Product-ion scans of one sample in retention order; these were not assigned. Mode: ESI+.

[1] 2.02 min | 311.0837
311.083 5
297.073 4
291.038 9
288.070 53
279.065 4
270.055 5
237.029 10
219.017 13
203.026 7
201.007 4
194.055 22
193.049 100
177.006 5
143.001 6
131.002 4
124.990 4
107.083 4
97.028 5

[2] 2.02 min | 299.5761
290.104 13
289.109 28
288.107 93
288.069 78
280.108 26
279.100 15
279.025 12
248.048 13
231.017 11
222.081 53
219.014 18
196.061 10
193.049 100
182.054 11
175.043 12
170.997 11
120.033 11
90.058 14

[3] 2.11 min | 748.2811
748.278 100
745.326 16
587.226 16
586.218 47
583.182 12
541.249 15
520.132 16
434.433 11
418.073 11
395.765 11
381.175 40
380.172 86
336.138 11
267.020 11
218.120 12
207.071 49
175.042 21
121.066 15

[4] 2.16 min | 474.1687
474.170 71
432.179 6
431.181 24
430.179 100
371.106 3
245.082 5
230.097 4
204.075 3
203.070 20
187.097 3
187.038 3
186.103 24
185.097 82
177.054 3
175.038 4
127.032 21
126.024 12
125.018 3

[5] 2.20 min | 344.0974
344.097 25
326.087 2
321.095 3
284.074 2
207.093 2
181.055 4
164.081 3
135.063 10
134.059 100
119.048 4
116.046 2

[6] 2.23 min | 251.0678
251.067 100
236.029 13
234.956 10
221.006 10
219.013 13
216.074 12
207.141 11
202.056 10
187.031 11
178.079 12
177.063 13
166.046 11
165.126 11
149.054 10
147.079 10
144.958 9
105.026 12
85.026 18

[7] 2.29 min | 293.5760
290.029 26
287.049 22
282.069 46
275.046 15
275.006 19
273.065 61
272.016 16
269.078 23
264.104 16
252.076 42
251.068 100
216.047 39
213.074 25
209.039 23
195.067 18
169.050 20
159.112 16
151.038 36

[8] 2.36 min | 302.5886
301.087 13
298.076 61
293.082 19
280.062 33
279.041 61
261.027 14
259.093 14
237.027 49
225.109 20
224.107 81
219.014 27
201.003 17
196.055 12
177.007 19
158.996 21
105.033 100
85.027 28
81.033 15

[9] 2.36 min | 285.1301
285.133 100
273.053 6
269.925 5
258.060 6
244.941 7
237.106 10
231.078 7
226.031 7
222.078 8
220.054 7
187.087 6
184.020 6
178.037 7
167.069 5
145.096 7
135.118 6
122.102 5
116.990 6

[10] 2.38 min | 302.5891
301.074 26
299.092 39
298.073 86
295.057 29
284.079 31
280.060 27
279.042 97
261.026 45
259.094 55
237.025 55
225.114 29
224.107 100
219.016 90
201.053 27
170.997 27
158.998 43
128.988 35
105.033 84

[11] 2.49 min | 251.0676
246.951 47
241.051 62
238.112 70
238.076 49
234.944 100
232.099 62
228.107 68
226.941 51
219.085 64
218.187 70
209.053 55
189.131 57
177.009 47
173.039 55
165.094 47
135.115 55
115.011 55
105.067 70

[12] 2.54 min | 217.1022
217.101 11
213.057 2
209.095 2
184.056 4
170.043 8
161.031 2
152.033 4
135.064 8
134.059 100
122.066 8
121.064 97
116.049 4
93.069 3

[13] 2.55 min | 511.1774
511.180 100
509.180 21
508.181 47
493.189 9
426.145 8
425.139 56
299.089 8
281.081 16
260.128 17
251.066 8
245.078 10
242.118 32
224.104 7
223.096 11
210.083 8
188.070 13
127.037 11
121.026 8

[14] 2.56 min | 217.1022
217.102 11
193.055 4
152.068 3
138.090 3
135.061 10
134.059 80
122.066 7
121.064 100
103.054 2
93.067 2
91.053 2

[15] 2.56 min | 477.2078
477.208 21
345.170 12
269.081 4
251.066 7
227.159 4
209.151 5
184.116 13
183.112 100
173.133 4
166.103 5
165.101 48
163.057 3
145.047 5
137.107 5
133.048 15
115.038 11
97.026 10
85.028 9

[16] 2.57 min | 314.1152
307.086 16
301.055 17
294.102 21
282.098 47
277.111 20
273.087 31
256.778 18
245.252 25
215.081 16
213.086 20
209.132 18
207.088 28
201.084 19
191.077 31
183.071 20
173.052 16
149.059 100
97.026 20

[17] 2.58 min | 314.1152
282.096 33
273.092 54
268.112 19
261.087 33
256.818 18
248.081 20
242.097 20
241.044 19
236.088 21
235.046 18
225.080 38
192.075 22
189.999 24
165.067 17
157.099 18
149.059 100
143.085 20
105.031 32

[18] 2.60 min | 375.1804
375.180 100
327.159 7
315.161 12
303.156 11
271.138 7
256.064 9
253.758 6
240.078 8
237.137 7
193.103 7
191.067 14
189.019 9
187.108 7
184.121 7
179.081 11
135.080 6
120.081 7
119.083 12

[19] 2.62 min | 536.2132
533.170 16
411.170 14
281.082 15
250.119 27
249.108 28
245.083 17
243.115 20
242.117 100
242.085 14
225.110 44
224.106 99
221.038 14
209.083 16
207.060 12
192.066 16
134.059 47
105.033 39
85.027 12

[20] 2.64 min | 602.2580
602.258 100
584.230 7
583.702 4
394.149 4
309.672 3
274.071 5
264.122 8
242.114 4
232.098 13
229.089 4
223.098 27
219.122 4
218.114 6
200.105 5
174.085 4
147.044 5
121.030 17
119.083 4

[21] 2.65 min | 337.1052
337.104 100
335.110 9
330.128 16
320.202 8
319.070 7
312.914 9
297.994 8
295.925 7
293.078 13
273.121 9
255.035 7
245.031 7
229.081 10
193.091 7
172.058 9
149.133 7
126.094 9
123.121 8

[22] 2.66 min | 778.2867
778.283 100
650.238 8
649.248 15
631.235 8
595.198 4
587.245 8
547.209 5
515.174 5
375.173 6
335.067 5
274.093 4
238.064 5
207.061 11
203.064 7
162.019 4
145.100 5
145.056 7
95.049 7

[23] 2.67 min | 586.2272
586.228 100
584.203 3
583.262 3
423.124 3
381.176 20
380.170 79
261.078 6
252.031 2
228.103 5
219.117 3
218.117 31
208.068 4
207.067 26
183.118 3
175.038 14
174.091 2
121.031 2
119.050 2

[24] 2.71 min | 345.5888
321.052 55
298.069 22
297.886 21
285.075 21
279.037 76
275.086 19
261.035 22
244.952 19
237.031 48
224.111 44
219.016 19
209.027 16
200.971 16
158.992 20
125.103 16
105.033 100
105.009 19
85.028 16

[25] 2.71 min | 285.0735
285.077 100
273.075 8
266.119 8
266.068 10
265.102 7
259.052 8
244.935 7
237.074 8
234.976 7
232.038 7
231.176 8
219.016 7
205.987 9
203.066 13
161.139 8
160.118 9
153.003 9
148.125 7

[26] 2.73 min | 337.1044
337.103 100
335.137 4
332.071 4
318.150 5
315.096 6
312.928 10
299.027 4
294.918 6
291.079 6
279.734 4
265.054 4
224.108 6
221.062 8
212.057 4
203.070 9
200.040 6
133.102 4
105.033 8

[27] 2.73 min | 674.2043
674.207 100
671.221 5
657.263 4
656.639 4
631.260 4
630.218 20
588.208 9
582.219 4
562.223 4
455.228 5
349.138 8
325.269 4
266.132 4
264.094 5
224.108 5
213.091 8
207.063 10
203.054 5

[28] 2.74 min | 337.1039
337.102 100
335.170 6
305.055 8
303.103 6
294.916 7
279.045 6
274.046 6
246.079 6
245.090 9
241.039 6
233.014 8
213.075 24
207.066 5
199.049 7
191.067 5
176.042 5
165.066 5
145.094 6

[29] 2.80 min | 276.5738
265.067 24
263.041 11
256.060 46
231.055 13
222.046 43
221.032 24
213.042 8
208.067 14
207.065 100
203.023 34
179.022 10
177.005 9
175.039 47
161.012 13
147.043 18
143.002 15
124.990 11
119.048 13

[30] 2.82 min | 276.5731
265.063 41
263.042 11
256.058 62
252.964 12
234.949 22
231.053 18
222.047 41
221.032 17
213.043 17
208.069 16
207.063 100
203.021 30
177.006 10
175.039 85
161.013 13
147.044 29
143.002 20
119.048 19

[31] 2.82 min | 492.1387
427.101 3
410.115 6
409.108 36
391.101 3
370.120 3
369.120 13
351.112 7
341.210 3
247.096 11
229.089 5
209.070 3
208.069 11
207.065 100
188.045 3
176.044 4
175.039 31
147.045 7
119.047 5

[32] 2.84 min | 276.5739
266.068 17
265.066 30
256.064 19
253.964 15
252.961 50
234.949 39
222.043 30
221.035 28
216.967 25
208.067 25
207.064 100
203.017 15
177.006 24
175.038 61
161.011 17
147.043 19
124.990 16
119.048 30

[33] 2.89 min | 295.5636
293.056 83
285.059 13
284.055 81
275.054 17
259.096 24
246.084 15
245.080 100
227.068 24
219.015 16
217.098 13
203.071 46
190.037 12
189.053 73
175.041 27
160.034 16
158.993 15
140.987 15
98.973 19

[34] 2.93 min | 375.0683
375.072 100
366.144 6
342.079 7
328.154 6
323.136 5
294.113 6
271.041 7
265.118 6
229.032 86
183.024 7
173.130 6
173.090 6
169.026 11
152.951 7
148.046 8
147.043 44
147.009 6
135.119 6

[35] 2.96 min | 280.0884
280.091 100
274.096 13
266.803 12
261.090 10
237.029 27
236.037 13
218.996 13
205.003 14
203.076 11
201.049 10
195.074 11
189.131 11
179.033 10
173.133 10
170.995 13
131.065 10
129.054 29
85.028 16

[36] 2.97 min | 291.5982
287.086 5
283.053 5
281.094 9
280.090 100
273.089 5
272.051 8
271.084 8
269.079 9
254.044 6
251.064 5
237.023 9
219.016 12
194.179 4
193.091 5
189.000 4
133.066 4
110.977 4
85.028 7

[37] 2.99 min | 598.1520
598.157 12
596.203 13
581.142 17
580.148 31
451.099 14
369.113 7
338.108 9
337.104 32
306.082 7
288.068 9
274.065 12
273.059 100
272.095 15
258.038 7
207.062 21
177.034 12
161.130 9
145.043 10

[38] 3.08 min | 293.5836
284.064 14
272.094 9
269.078 15
261.028 14
251.067 42
243.016 9
225.118 12
224.104 44
219.017 10
217.039 19
193.033 9
177.006 20
175.028 11
173.032 9
158.996 19
157.019 12
105.032 100
98.976 14

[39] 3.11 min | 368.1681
368.168 100
360.670 9
360.167 20
359.665 46
359.160 81
350.655 16
350.155 56
348.090 8
345.024 10
341.159 8
247.103 6
207.067 20
189.006 11
147.041 7
133.099 6
122.104 12
121.099 25
119.081 11

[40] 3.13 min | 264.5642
263.005 29
245.078 9
244.995 25
225.110 22
224.103 53
220.999 17
195.016 21
191.024 38
177.008 27
173.010 11
169.037 12
160.975 10
158.997 9
116.984 13
107.042 9
106.036 10
105.033 100
98.977 10

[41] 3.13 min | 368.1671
368.164 82
366.132 24
360.173 19
359.164 100
350.653 19
350.151 52
348.653 15
341.149 22
325.132 19
295.144 14
284.084 16
256.140 26
207.069 39
207.041 17
163.120 17
159.039 18
133.106 19
121.100 18

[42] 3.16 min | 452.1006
452.099 8
450.159 3
359.662 3
289.097 3
288.087 22
273.062 9
246.082 9
245.080 31
204.076 11
203.070 100
203.024 3
202.940 3
187.038 11
181.043 4
175.038 20
161.094 3
134.055 3
85.029 3

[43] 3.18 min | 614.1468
614.149 73
596.123 15
580.146 47
521.104 12
451.095 13
306.075 33
289.052 42
274.063 30
273.058 100
258.036 17
249.036 65
247.039 11
231.041 20
207.064 13
201.057 11
189.051 16
177.033 84
131.046 10

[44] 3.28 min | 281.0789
281.082 100
261.102 12
261.037 11
247.111 12
245.879 13
244.940 12
237.076 16
223.109 11
194.054 13
193.946 20
166.124 12
162.103 10
158.999 13
157.965 16
151.049 19
131.082 10
124.040 12
105.071 9

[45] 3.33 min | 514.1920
268.150 4
267.141 16
266.138 100
248.130 7
237.074 3
220.132 22
220.104 3
206.116 20
194.118 3
193.140 6
192.138 21
178.122 3
160.112 6
148.114 8
145.090 3
145.047 3
138.063 3
127.039 3

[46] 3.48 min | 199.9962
199.999 100
195.096 8
185.047 20
176.979 38
176.045 18
176.013 29
175.977 26
165.058 12
165.015 13
158.962 19
158.112 9
158.008 9
157.958 11
156.016 9
149.027 12
119.064 9
115.057 10
106.990 8

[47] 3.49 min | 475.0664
475.065 100
459.289 5
413.192 5
371.055 10
370.210 5
285.073 11
267.061 21
262.125 4
252.107 5
251.066 5
245.099 4
229.086 11
219.134 4
213.086 6
204.073 13
203.071 31
175.038 7
163.113 6

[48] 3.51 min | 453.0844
451.146 3
450.147 3
289.091 6
288.086 16
247.084 3
246.081 5
245.081 34
205.076 3
204.073 16
203.070 100
187.039 8
175.077 3
175.040 7
85.031 2

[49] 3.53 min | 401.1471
383.132 11
359.143 5
350.750 5
322.118 6
315.081 6
299.110 8
280.149 6
230.080 21
229.091 6
213.070 10
212.068 100
210.071 6
205.092 5
193.033 5
167.072 14
163.023 5
147.116 5
134.999 5

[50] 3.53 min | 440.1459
437.950 18
368.143 12
339.146 12
327.125 13
310.311 13
269.072 27
257.091 14
252.087 15
251.070 22
249.066 13
245.083 16
230.078 20
213.072 37
212.094 15
212.068 100
197.067 16
174.062 12
122.028 14

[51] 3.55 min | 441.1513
441.155 100
431.181 14
402.913 10
397.052 10
387.108 12
382.065 11
367.077 10
336.229 12
297.214 14
246.972 11
239.150 11
237.028 10
232.108 10
212.067 41
207.062 13
197.060 14
189.132 10
157.014 10

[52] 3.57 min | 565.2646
565.272 65
505.245 31
487.229 67
469.227 48
460.235 27
459.246 91
445.223 67
441.231 43
427.213 33
398.251 20
382.202 20
339.191 22
337.104 100
321.189 21
259.097 26
167.069 80
153.056 19
131.087 31

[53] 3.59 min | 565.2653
565.269 52
506.189 24
488.253 24
487.234 71
469.216 33
459.234 96
445.211 35
441.232 64
395.221 21
383.225 20
376.666 28
340.201 24
337.106 55
312.123 29
287.126 21
246.165 20
223.147 25
167.069 100

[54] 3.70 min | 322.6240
308.153 20
291.077 16
281.080 100
280.090 26
270.924 18
267.036 15
259.053 12
229.092 13
220.104 12
207.108 14
194.085 12
187.060 15
163.111 13
156.093 13
147.083 13
135.065 14
131.075 12
105.036 13

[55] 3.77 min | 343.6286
310.130 42
301.060 33
295.203 41
293.110 28
272.098 62
271.116 61
263.090 36
259.111 100
250.103 80
249.085 28
245.082 35
237.098 33
229.099 55
215.077 64
176.023 30
163.073 34
158.016 28
98.973 52

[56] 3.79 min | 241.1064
241.109 100
226.081 9
223.095 13
211.060 21
208.077 20
195.096 7
193.052 14
192.085 9
189.053 14
184.073 17
180.079 8
179.069 16
178.065 9
165.055 24
156.997 11
151.073 8
150.062 9
133.055 8

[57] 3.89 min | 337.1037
337.104 100
319.081 10
312.920 12
308.908 10
305.138 9
294.919 13
282.101 10
282.073 12
279.120 13
273.125 13
265.043 12
248.044 10
238.022 10
232.121 14
231.022 11
200.152 12
170.949 11
121.029 13

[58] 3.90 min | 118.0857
118.126 7
118.086 100
117.959 7
117.104 10

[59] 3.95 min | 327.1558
327.154 100
321.066 9
298.111 7
285.114 18
282.120 8
271.098 21
253.085 6
243.101 19
240.778 8
239.070 13
229.046 7
225.119 6
217.050 8
213.085 7
211.079 10
207.067 5
189.055 6
153.068 6

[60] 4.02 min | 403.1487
403.151 23
400.674 8
395.706 9
387.123 9
361.041 7
352.135 10
344.121 12
332.941 8
280.122 9
266.107 8
236.983 7
229.082 7
214.144 7
214.059 6
173.095 8
121.024 14
120.043 100
120.009 6

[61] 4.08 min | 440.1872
440.190 100
410.490 6
409.101 5
395.110 6
387.128 9
383.150 4
363.825 4
350.170 7
307.144 5
279.125 5
236.062 5
216.064 5
189.002 4
187.016 4
163.146 7
145.051 6
109.027 6
96.093 5

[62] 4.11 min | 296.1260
296.129 100
287.094 9
281.212 8
281.071 12
274.997 9
266.947 7
260.919 11
259.945 11
252.040 9
250.022 11
245.075 12
243.073 9
223.094 9
220.036 9
214.066 16
158.962 8
155.089 9
149.098 10

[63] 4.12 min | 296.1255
296.128 100
286.107 10
273.956 7
273.085 9
263.047 8
245.970 7
245.049 8
235.133 5
230.101 9
226.065 6
220.059 6
209.833 5
201.033 9
198.052 11
184.074 7
177.087 7
170.004 8
161.059 8

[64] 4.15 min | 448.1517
438.408 10
426.661 16
426.155 56
417.662 13
416.654 12
396.143 100
387.141 16
363.225 9
351.191 10
326.106 10
324.125 24
315.120 13
279.036 35
261.029 21
219.019 26
201.006 21
189.006 16
95.047 12

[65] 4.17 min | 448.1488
426.155 90
426.112 19
405.147 16
398.129 14
397.150 20
396.141 100
387.148 21
324.127 20
279.038 62
261.031 33
244.095 14
237.031 16
219.017 17
201.008 26
189.007 26
185.094 14
177.007 21
85.029 23

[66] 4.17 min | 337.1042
337.101 100
335.162 7
330.937 7
318.135 7
316.097 9
315.263 7
296.916 9
282.090 11
271.067 7
267.127 8
260.100 8
259.900 7
227.894 8
219.173 8
163.108 7
162.049 7
161.131 18
161.029 7

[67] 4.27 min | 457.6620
457.660 100
437.384 13
428.128 13
352.142 14
346.091 24
337.082 16
317.129 13
299.118 12
287.008 25
272.989 12
263.017 12
262.975 13
229.084 17
224.108 37
201.010 17
175.040 14
152.066 12
105.032 24

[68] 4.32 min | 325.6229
314.114 38
303.107 48
297.111 36
291.097 73
285.111 29
282.092 100
271.097 35
260.093 35
251.090 38
239.071 31
238.084 98
224.088 41
216.089 38
215.077 36
207.079 28
203.065 30
171.082 41
97.988 35

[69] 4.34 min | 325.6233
324.115 47
309.214 33
291.099 100
290.081 37
285.102 45
282.101 59
271.096 37
268.062 35
264.076 40
260.100 41
259.092 37
255.124 34
251.094 53
239.077 44
227.071 30
225.913 30
216.069 54
215.089 42

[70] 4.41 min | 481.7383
481.734 100
473.240 8
472.731 8
467.735 7
467.235 6
466.731 11
459.526 6
458.736 19
439.258 5
328.172 6
269.076 8
265.111 7
255.077 10
252.070 9
251.068 19
242.107 5
237.133 5
131.005 6

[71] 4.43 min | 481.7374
481.738 100
479.196 14
479.151 11
472.725 12
373.136 13
334.867 15
325.121 10
324.092 12
311.145 10
277.127 11
269.076 48
253.079 15
251.069 90
222.068 11
171.119 11
167.065 18
146.069 10
123.111 10

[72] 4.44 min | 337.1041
337.108 100
312.929 14
305.108 5
303.083 5
302.906 7
294.099 13
282.094 10
275.850 7
275.097 9
268.092 5
257.049 5
253.088 5
253.046 9
221.078 5
166.045 6
161.063 5
133.100 5
91.051 6

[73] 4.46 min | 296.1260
296.129 100
290.258 7
282.094 14
250.962 11
250.935 7
249.031 10
242.092 9
241.193 10
235.878 11
233.135 7
231.097 6
230.931 6
222.072 7
192.075 7
175.037 7
173.125 9
171.046 9
133.096 7

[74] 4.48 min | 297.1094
297.110 100
285.099 6
283.106 7
279.156 6
278.210 5
278.084 6
258.905 7
258.049 6
250.938 6
239.067 6
220.086 5
217.057 6
209.099 6
202.072 6
128.059 6
127.041 6
125.094 5
83.086 10

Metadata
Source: Citrus sinensis
Mass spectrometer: maXis 4G
Preparation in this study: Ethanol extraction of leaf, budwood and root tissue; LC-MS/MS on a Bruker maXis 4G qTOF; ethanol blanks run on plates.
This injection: genotype: rootstock Swingle; material: Roots; health: Sick; extract: ethanol; setting: orchard grove; strain: Hamlin scion; disease rating: 3
Dataset: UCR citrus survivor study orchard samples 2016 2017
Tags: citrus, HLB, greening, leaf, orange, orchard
